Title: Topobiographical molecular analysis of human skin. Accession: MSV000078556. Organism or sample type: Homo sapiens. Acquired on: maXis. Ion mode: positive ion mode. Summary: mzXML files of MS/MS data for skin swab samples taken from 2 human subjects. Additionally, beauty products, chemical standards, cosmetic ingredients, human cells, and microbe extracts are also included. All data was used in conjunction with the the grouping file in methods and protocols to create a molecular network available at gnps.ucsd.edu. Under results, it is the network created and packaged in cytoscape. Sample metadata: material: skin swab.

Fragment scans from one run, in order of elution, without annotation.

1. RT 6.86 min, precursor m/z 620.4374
620.443=1000
617.493=87
163.078=84
600.458=84
618.492=67
277.214=59
337.081=47
145.101=45
149.060=45
230.147=45
365.137=45
583.411=45
139.051=43
527.391=43

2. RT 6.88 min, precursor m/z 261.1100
261.108=1000
227.158=110
232.130=82
78.972=73
134.072=73
112.113=68
207.168=68
100.047=65
143.994=65
225.147=65
99.043=62
158.121=62
232.994=62
209.150=54

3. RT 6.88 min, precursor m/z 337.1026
337.102=1000
151.098=114
334.658=47
285.045=44
266.211=42
107.069=39
319.193=39
295.228=37
321.283=35
165.981=33

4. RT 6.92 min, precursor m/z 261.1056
261.109=1000
157.102=57
177.962=57
178.095=57
112.991=55
149.101=55
225.141=55
147.105=52
197.115=52
97.059=47
165.091=47
259.087=47
121.098=45
227.158=42

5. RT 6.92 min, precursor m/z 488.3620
488.363=1000
468.380=70
291.265=59
249.146=53
443.355=48
164.117=42
453.341=42
193.160=41
373.195=41
279.225=40
169.121=38
180.085=38
143.067=37
221.040=37

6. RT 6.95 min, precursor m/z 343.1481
163.074=1000
105.033=577
164.076=126
324.362=68
307.266=66
334.204=66
301.140=64
163.013=60
150.137=56
289.258=56
96.998=53
223.138=53
153.131=49
285.129=49

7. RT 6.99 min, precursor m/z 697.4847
697.486=1000
365.135=237
695.453=232
133.085=178
163.074=175
689.456=135
694.461=124
131.069=111
381.108=108
177.107=100
121.068=94
184.068=92
693.457=89
467.300=84

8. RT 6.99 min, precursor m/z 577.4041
575.411=1000
337.102=699
397.345=640
577.410=485
365.133=482
261.111=291
338.106=291
366.133=239
398.349=132
233.071=118
562.453=118
199.149=114
262.114=110
308.271=103

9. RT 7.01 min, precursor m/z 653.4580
337.103=1000
653.463=948
338.107=313
133.084=126
651.413=96
323.250=72
365.134=68
645.460=68
339.106=61
146.093=59
198.115=56
650.464=54
484.351=52
122.065=49

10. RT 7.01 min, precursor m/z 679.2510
365.134=1000
337.102=838
366.138=242
338.106=171
367.139=162
339.110=90
675.978=70
228.131=68
623.433=60
667.454=60
646.450=56
676.480=56
159.120=55
99.081=51

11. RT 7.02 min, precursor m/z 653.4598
337.103=1000
653.462=946
338.107=254
365.130=149
133.083=102
366.138=77
644.951=63
645.443=61
227.127=57
102.072=51
311.263=47
651.437=42
483.366=41
645.951=39

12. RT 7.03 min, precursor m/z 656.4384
653.462=1000
653.966=796
656.438=407
654.470=360
125.096=284
623.435=284
365.132=280
483.362=174
337.106=165
338.104=161
177.112=157
343.160=157
133.086=148
654.385=144

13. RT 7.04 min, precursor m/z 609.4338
609.436=1000
395.366=684
163.075=340
396.367=337
601.422=109
105.032=97
133.085=91
531.385=81
221.118=69
600.922=67
145.100=56
601.923=51
377.211=47
397.383=47

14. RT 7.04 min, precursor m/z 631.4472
629.236=1000
631.451=401
261.109=275
409.125=200
507.199=120
410.132=114
262.113=46
508.199=46
243.099=31
133.085=30
287.094=29
603.885=27
622.940=23
443.347=22

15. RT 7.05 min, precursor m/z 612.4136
609.436=1000
395.366=956
609.938=858
610.440=685
396.370=504
612.418=384
600.924=197
133.085=174
397.372=120
144.078=117
601.426=107
177.110=95
145.100=89
221.136=75

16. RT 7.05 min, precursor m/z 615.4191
615.421=1000
612.418=277
395.376=188
603.897=162
612.918=159
337.107=137
611.913=127
177.111=115
396.375=108
613.472=108
603.387=105
613.425=105
595.431=102
221.133=92

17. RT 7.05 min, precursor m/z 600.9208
365.135=1000
600.921=574
261.112=324
366.136=296
597.885=167
177.114=148
343.164=145
133.083=114
163.074=108
599.405=105
367.148=99
598.398=99
581.417=89
317.701=86

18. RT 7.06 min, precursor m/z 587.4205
587.424=1000
133.084=162
579.412=143
578.910=139
579.916=75
580.410=46
581.389=40
177.110=37
102.070=34
411.358=33
131.069=26
556.892=26
585.453=24
141.163=23

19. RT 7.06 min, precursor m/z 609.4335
609.435=1000
395.365=825
396.370=282
163.075=270
144.075=134
267.158=116
578.918=110
221.116=92
601.415=81
111.118=76
396.421=69
606.937=67
329.310=65
241.195=63

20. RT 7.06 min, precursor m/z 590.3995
587.924=1000
587.422=969
588.429=845
590.403=625
578.909=279
133.086=263
579.414=253
337.104=146
580.404=139
579.912=88
124.079=78
581.389=78
581.875=78
102.067=66

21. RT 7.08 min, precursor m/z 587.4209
587.420=1000
578.905=220
133.086=102
584.475=81
556.893=76
579.415=74
579.906=62
337.101=60
535.386=58
536.389=56
584.422=55
411.355=53
577.351=53
233.225=51

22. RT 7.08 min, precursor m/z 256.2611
256.262=1000
163.074=425
213.919=55
164.077=48
95.083=44
177.090=44
115.078=42
137.056=42
178.990=42
221.117=42
105.032=37
117.089=37

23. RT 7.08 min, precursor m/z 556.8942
556.898=1000
554.381=241
458.783=234
239.149=192
554.866=192
177.109=146
329.299=146
459.794=146
555.361=138
261.147=134
553.852=134
553.378=130
109.103=126
317.693=115

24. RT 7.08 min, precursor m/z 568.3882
565.409=1000
565.911=942
566.416=509
568.387=506
556.894=417
557.400=223
133.084=152
557.900=124
221.140=85
124.081=76
559.372=72
333.181=70
177.112=63
349.777=62

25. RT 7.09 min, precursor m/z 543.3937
543.397=1000
534.881=413
535.385=202
537.358=102
133.084=70
177.110=49
536.382=42
535.886=38
221.139=36
337.103=33
146.095=32
139.076=30
289.165=29
534.984=29

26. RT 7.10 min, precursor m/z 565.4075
565.410=1000
556.894=319
557.396=183
365.134=179
325.196=137
133.086=129
559.377=102
251.158=92
177.107=85
535.386=81
535.892=81
261.113=67
534.882=65
557.898=65

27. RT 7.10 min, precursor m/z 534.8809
534.883=1000
133.087=183
532.373=155
531.358=146
526.369=130
325.196=118
436.780=118
285.283=110
372.293=110
524.345=104
111.070=101
177.110=101
245.139=101
221.139=93

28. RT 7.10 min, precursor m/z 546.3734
543.397=1000
543.898=847
546.376=541
535.386=519
544.401=463
534.884=355
535.887=199
133.084=129
536.397=113
537.362=95
537.863=90
337.104=86
437.282=64
333.185=55

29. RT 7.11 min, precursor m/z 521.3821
521.384=1000
512.871=525
513.370=364
513.873=101
515.848=77
133.085=67
515.351=65
177.111=63
414.759=47
285.281=38
514.373=36
102.067=27
295.691=25
415.261=19

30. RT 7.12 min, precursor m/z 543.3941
543.397=1000
535.388=370
534.885=220
133.085=178
513.384=137
525.378=114
337.103=110
146.091=108
537.360=99
249.142=89
514.359=89
535.881=89
523.347=87
526.870=87

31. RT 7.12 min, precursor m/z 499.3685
499.371=1000
490.858=900
491.359=445
491.861=184
261.107=151
133.084=60
392.746=55
493.335=54
177.112=52
221.141=48
493.836=48
384.230=47
199.129=45
384.736=40

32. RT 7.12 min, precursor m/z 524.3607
521.885=1000
521.385=799
524.362=633
513.369=610
522.387=602
512.871=534
513.872=270
515.346=217
133.086=177
177.109=174
515.850=153
414.761=141
491.370=94
521.219=86

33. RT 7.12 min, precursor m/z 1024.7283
1024.738=1000
1007.706=123
115.072=72
1022.635=72
191.071=67
359.067=67
806.829=67
177.090=64
179.104=64
784.699=64
133.087=62
157.102=62
255.172=62
295.915=62

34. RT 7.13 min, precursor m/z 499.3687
499.371=1000
490.857=734
491.361=341
491.859=140
493.335=134
493.835=101
133.085=82
492.361=64
392.746=52
494.337=48
261.106=46
393.249=46
384.232=36
482.340=31

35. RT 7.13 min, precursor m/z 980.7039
980.709=1000
963.681=76
964.672=47
133.085=42
535.351=37
397.241=36
723.605=33
977.615=30
125.098=26
285.284=26
569.354=26
702.339=25
768.344=25
368.386=24

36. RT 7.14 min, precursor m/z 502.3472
499.372=1000
490.856=979
499.872=875
491.358=676
502.348=438
500.373=372
493.332=319
491.858=262
177.111=163
493.834=157
395.220=98
261.108=95
133.087=93
221.139=88

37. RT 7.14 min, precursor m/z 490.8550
490.857=1000
384.233=265
482.342=215
133.086=185
453.356=179
384.737=159
177.109=149
479.803=146
285.280=122
221.132=119
135.111=116
455.354=116
415.269=109
472.375=109

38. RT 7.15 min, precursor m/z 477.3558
468.843=1000
477.356=805
469.345=548
471.322=168
471.818=125
469.846=110
370.731=89
133.084=81
470.345=77
243.151=60
371.236=52
373.210=49
177.109=43
131.068=37

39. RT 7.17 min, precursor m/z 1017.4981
1017.500=1000
695.370=144
745.336=121
599.274=116
201.112=99
1013.546=93
799.378=88
641.314=82
1015.574=78
1014.557=75
545.229=73
377.194=71
642.300=71
131.087=65

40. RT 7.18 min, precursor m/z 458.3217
446.828=1000
449.307=961
447.332=898
449.810=845
458.324=528
455.342=472
447.831=373
351.199=266
133.085=260
455.839=254
340.206=245
450.307=224
438.318=185
221.136=164

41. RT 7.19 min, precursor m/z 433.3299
424.817=1000
427.299=976
425.317=583
433.329=383
425.819=244
329.182=210
427.800=193
177.110=157
416.303=143
318.193=132
326.709=116
243.151=102
285.279=88
329.685=86

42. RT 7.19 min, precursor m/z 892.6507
892.659=1000
875.636=128
889.589=115
871.540=83
879.735=68
365.165=65
371.196=62
711.940=62
758.078=62
852.035=62
125.060=60
199.065=60
233.106=60
425.918=60

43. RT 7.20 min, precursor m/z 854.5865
854.590=1000
850.634=204
851.643=142
834.603=89
299.067=69
849.628=69
307.267=55
833.617=55
852.582=53
437.247=47
179.144=44
315.045=44
133.102=42
541.625=42

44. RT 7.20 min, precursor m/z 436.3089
427.296=1000
425.317=444
424.817=428
427.797=397
436.312=374
133.084=280
329.191=272
425.818=257
318.196=253
329.685=230
417.331=202
254.141=191
327.215=187
434.337=179

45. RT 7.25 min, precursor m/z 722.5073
722.510=1000
718.556=192
719.556=147
701.533=57
285.272=55
702.548=53
720.561=46
702.516=44
365.127=39
552.057=37
720.451=34
307.265=32
265.165=31
702.532=31

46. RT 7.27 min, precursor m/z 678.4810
678.483=1000
365.134=618
337.104=202
674.526=123
366.139=109
675.527=86
658.505=53
245.160=35
657.498=35
338.107=34
455.339=29
420.254=29
453.330=29
203.094=27

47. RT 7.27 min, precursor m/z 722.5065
722.509=1000
719.551=246
718.544=198
719.427=198
719.445=181
719.482=172
648.413=147
701.543=147
405.261=129
121.096=121
718.442=121
123.084=112
275.170=112
283.038=112

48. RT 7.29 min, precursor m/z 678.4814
365.135=1000
678.482=547
337.101=532
366.139=291
338.107=177
674.530=109
675.554=90
377.188=79
672.018=63
387.229=61
439.356=61
209.124=59
504.924=59
162.123=57

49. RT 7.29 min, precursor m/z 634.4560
634.457=1000
631.510=129
615.450=56
613.452=54
632.507=52
365.133=50
632.853=38
210.117=37
287.285=35
200.101=34
432.284=33
145.019=32
437.234=32
412.198=30

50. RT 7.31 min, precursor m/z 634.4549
634.458=1000
631.410=269
337.102=228
265.144=161
613.487=161
171.096=155
632.507=150
632.459=145
632.889=145
614.413=140
123.118=135
289.182=135
184.125=129
275.156=129

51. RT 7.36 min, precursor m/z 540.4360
523.418=1000
524.424=281
133.086=249
537.339=246
327.200=185
111.044=156
329.309=153
538.338=146
177.110=142
197.221=132
285.275=132
479.391=132
221.138=107
525.424=107

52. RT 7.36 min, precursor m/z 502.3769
502.379=1000
482.403=84
499.354=67
481.398=54
261.102=49
469.358=39
178.166=35
353.228=35
358.223=35
487.278=35
499.417=35
157.085=34
217.193=34
500.124=34

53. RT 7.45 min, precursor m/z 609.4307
411.361=1000
412.363=346
429.368=297
393.351=221
267.156=210
365.136=187
394.353=178
383.368=136
309.270=130
295.190=119
145.100=113
253.196=110
311.270=108
313.248=108

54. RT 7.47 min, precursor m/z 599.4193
365.133=1000
309.276=688
590.913=517
597.410=418
261.111=336
133.083=320
583.417=279
596.390=279
597.381=271
582.435=262
591.413=262
283.155=254
583.485=254
566.444=230

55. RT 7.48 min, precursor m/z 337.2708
237.184=1000
337.273=667
296.216=292
238.195=250
251.192=240
249.183=219
335.768=219
123.122=208
244.208=208
296.240=208
335.183=208
122.010=198
190.091=198
257.245=167

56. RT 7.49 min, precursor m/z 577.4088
577.412=1000
309.276=708
337.106=619
569.400=309
261.110=248
501.381=248
365.137=227
133.087=219
310.277=212
568.896=209
366.137=198
569.894=194
262.108=166
571.375=147

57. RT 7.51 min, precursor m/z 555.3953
555.394=1000
309.278=968
546.883=299
547.390=289
133.082=151
310.280=131
547.890=123
261.113=114
163.109=106
549.367=101
121.101=84
390.234=69
481.948=69
519.406=69

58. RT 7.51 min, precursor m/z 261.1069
261.107=1000
225.148=113
158.989=72
121.096=60
113.063=58
219.049=53
153.086=48
205.122=46

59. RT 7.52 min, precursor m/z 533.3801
533.385=1000
309.277=997
525.368=367
524.866=160
531.364=135
235.132=133
531.330=133
133.085=126
310.277=111
109.103=108
257.228=108
177.112=105
526.879=99
527.352=99

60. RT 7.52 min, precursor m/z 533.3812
533.385=1000
309.277=754
524.868=356
525.370=337
527.349=244
310.281=217
531.371=147
133.087=108
274.175=108
525.875=89
313.280=72
321.240=72
135.115=66
243.144=62

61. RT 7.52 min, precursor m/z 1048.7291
309.278=1000
1048.729=954
310.278=339
277.188=122
405.273=105
780.971=99
318.188=95
1046.618=95
207.060=89
231.171=86
177.058=82
335.156=82
353.298=82
789.416=82

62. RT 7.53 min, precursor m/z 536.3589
309.278=1000
533.385=650
533.890=418
310.278=303
527.349=255
525.369=208
524.872=204
534.381=204
525.874=187
133.083=156
499.409=150
536.366=150
135.112=133
337.103=112

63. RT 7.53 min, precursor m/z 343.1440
163.074=1000
105.032=538
164.078=185
137.135=80
297.185=80
106.034=73
289.172=73
307.009=73
223.135=67
265.248=67
165.077=64
253.248=64
239.241=61
327.288=51

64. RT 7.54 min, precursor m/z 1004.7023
1004.711=1000
309.278=748
310.281=216
987.682=73
968.675=63
95.085=59
149.132=56
121.099=53
988.675=53
509.350=50
1001.745=44
291.179=43
291.238=43
426.242=43

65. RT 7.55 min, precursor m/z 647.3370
647.341=1000
337.100=441
527.389=252
645.443=185
237.897=182
644.453=104
323.107=96
339.257=96
630.472=96
145.098=93
232.170=93
252.190=93
310.132=93
310.692=93

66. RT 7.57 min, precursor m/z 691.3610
691.366=1000
571.417=278
227.123=143
591.444=116
387.259=99
233.152=96
568.847=91
645.466=77
687.468=77
217.132=72
662.365=72
505.386=69
673.474=69
244.134=66

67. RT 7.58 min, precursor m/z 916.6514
916.657=1000
309.277=657
310.280=152
899.628=83
900.629=82
133.087=25
913.585=25
481.399=25
311.284=23
633.875=23
438.358=23
440.366=22
265.198=20
335.301=20

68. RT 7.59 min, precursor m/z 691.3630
691.366=1000
571.420=173
365.121=170
689.431=130
635.437=116
140.117=112
381.113=112
639.479=108
159.080=105
110.064=97
124.995=94
207.143=94
259.209=94
688.445=94

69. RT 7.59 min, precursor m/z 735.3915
735.393=1000
337.102=275
615.441=211
733.467=211
616.455=190
697.471=134
732.574=134
515.812=130
133.095=121
205.136=113
353.113=113
327.132=105
470.223=105
634.464=105

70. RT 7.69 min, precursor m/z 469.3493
449.669=1000
213.246=620
157.185=533
133.170=511
450.662=380
239.300=359
134.148=337
205.252=326
173.204=283
175.209=261
261.272=261
309.365=261
408.443=261
123.092=250

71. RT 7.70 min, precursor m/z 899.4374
177.202=1000
377.434=759
577.667=365
105.099=269
378.439=216
178.206=176
777.898=170
578.669=163
705.786=119
123.121=116
414.689=102
778.914=102
579.668=99
111.113=83

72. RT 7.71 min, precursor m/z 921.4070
177.145=1000
917.757=486
105.065=421
545.405=394
599.468=375
790.234=357
178.148=352
918.759=333
799.651=292
123.082=287
111.078=273
377.311=269
546.410=227
678.188=199

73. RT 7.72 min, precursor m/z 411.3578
95.115=1000
393.458=1000
395.414=821
105.103=744
154.175=744
284.256=718
131.135=692
137.178=641
185.183=641
377.431=641
171.166=616
183.138=616
143.131=590
213.181=590

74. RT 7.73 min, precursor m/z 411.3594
411.359=1000
396.416=195
131.087=73
105.070=64
391.344=56
177.090=49
123.082=47
183.136=43
339.084=43
133.090=40
409.309=40
117.070=38
125.095=38
157.100=38

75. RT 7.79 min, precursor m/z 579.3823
579.385=1000
147.114=186
577.403=150
577.369=138
365.137=130
563.517=115
111.047=111
106.034=107
119.081=107
499.387=107
121.101=103
129.983=99
166.053=99
231.198=95

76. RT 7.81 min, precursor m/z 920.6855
920.688=1000
789.981=739
677.979=409
565.987=398
247.931=386
101.095=341
399.345=330
918.587=330
185.014=307
185.948=307
139.074=295
129.071=284
243.153=284
184.079=273

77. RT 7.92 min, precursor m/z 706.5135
365.135=1000
706.513=325
366.137=135
227.124=62
119.087=59
142.075=57
214.999=51
703.436=48
233.225=46
499.353=45
684.491=45
153.126=43
171.101=41
193.055=41

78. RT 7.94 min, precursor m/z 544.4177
509.381=1000
227.127=850
510.386=682
245.137=598
339.291=494
125.095=473
511.391=276
340.293=251
246.140=197
507.363=184
151.113=172
259.154=146
467.354=142
542.439=134

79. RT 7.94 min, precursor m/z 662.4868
662.487=1000
658.533=148
145.120=106
659.453=97
365.139=92
659.534=92
387.234=89
205.102=86
660.545=84
283.236=81
327.217=81
377.242=81
121.066=75
141.072=72

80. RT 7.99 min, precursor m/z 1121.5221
1121.529=1000
177.089=236
105.033=135
799.384=111
109.100=91
1118.592=91
745.342=89
1119.576=82
800.388=80
999.493=76
545.242=73
665.425=71
227.105=64
295.679=64

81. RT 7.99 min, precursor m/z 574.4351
574.438=1000
337.104=401
571.490=140
365.141=115
261.103=111
170.099=100
365.218=100
121.042=97
133.098=97
555.426=93
215.176=90
496.281=90
542.856=90
175.132=86

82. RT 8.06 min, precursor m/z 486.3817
486.383=1000
453.352=289
121.098=222
98.059=156
105.070=156
133.091=144
299.241=144
215.130=133
221.099=133
113.096=128
211.137=128
115.110=122
201.169=122
203.179=122

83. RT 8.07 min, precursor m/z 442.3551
442.357=1000
173.120=174
421.787=174
153.091=168
210.189=155
233.222=155
238.194=155
427.367=155
180.100=148
265.287=148
427.128=148
253.251=142
399.355=142
409.336=142

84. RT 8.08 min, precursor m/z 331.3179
149.058=1000
107.069=254
150.061=204
105.031=161
295.182=109
111.113=62
128.153=62
169.202=62
296.190=62
308.194=62
293.035=52
222.885=50
108.073=47
137.132=47

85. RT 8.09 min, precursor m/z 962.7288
962.733=1000
173.150=124
135.117=84
231.195=80
959.643=69
960.495=69
111.048=62
99.077=58
215.132=58
283.156=58
144.070=55
175.143=55
720.472=55
114.894=53

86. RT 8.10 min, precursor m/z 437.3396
437.339=1000
173.132=76
419.370=70
95.084=60
185.131=60
123.077=52
233.154=52
135.078=48
402.311=48
239.185=46
187.147=41
420.364=38
158.108=36
391.341=36

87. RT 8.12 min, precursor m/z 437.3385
437.339=1000
137.132=134
159.117=125
206.111=89
269.158=86
175.114=80
419.331=80
339.230=77
103.058=71
177.124=71
299.198=71
423.381=71
105.074=68
135.082=68

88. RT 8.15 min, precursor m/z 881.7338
441.372=1000
442.374=345
443.377=140
879.582=59
470.308=54
451.347=53
177.161=51
123.117=50
405.340=47
135.124=45
147.051=45
95.048=44
287.232=44
175.152=42

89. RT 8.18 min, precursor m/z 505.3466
505.348=1000
300.219=86
313.269=83
135.080=77
201.112=77
261.110=77
198.087=74
324.104=74
333.313=74
187.077=71
231.116=71
293.287=71
467.355=71
467.386=71

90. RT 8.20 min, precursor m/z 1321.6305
1321.630=1000
377.196=140
177.088=107
1318.663=68
1317.688=59
105.033=50
255.159=46
746.348=46
216.137=45
123.045=44
378.200=42
999.495=42
210.129=40
799.397=39

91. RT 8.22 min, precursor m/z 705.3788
365.133=1000
705.382=687
585.430=431
366.140=195
703.633=163
586.439=128
541.419=118
702.478=112
233.134=93
255.163=93
295.183=93
299.252=93
342.913=93
702.518=93
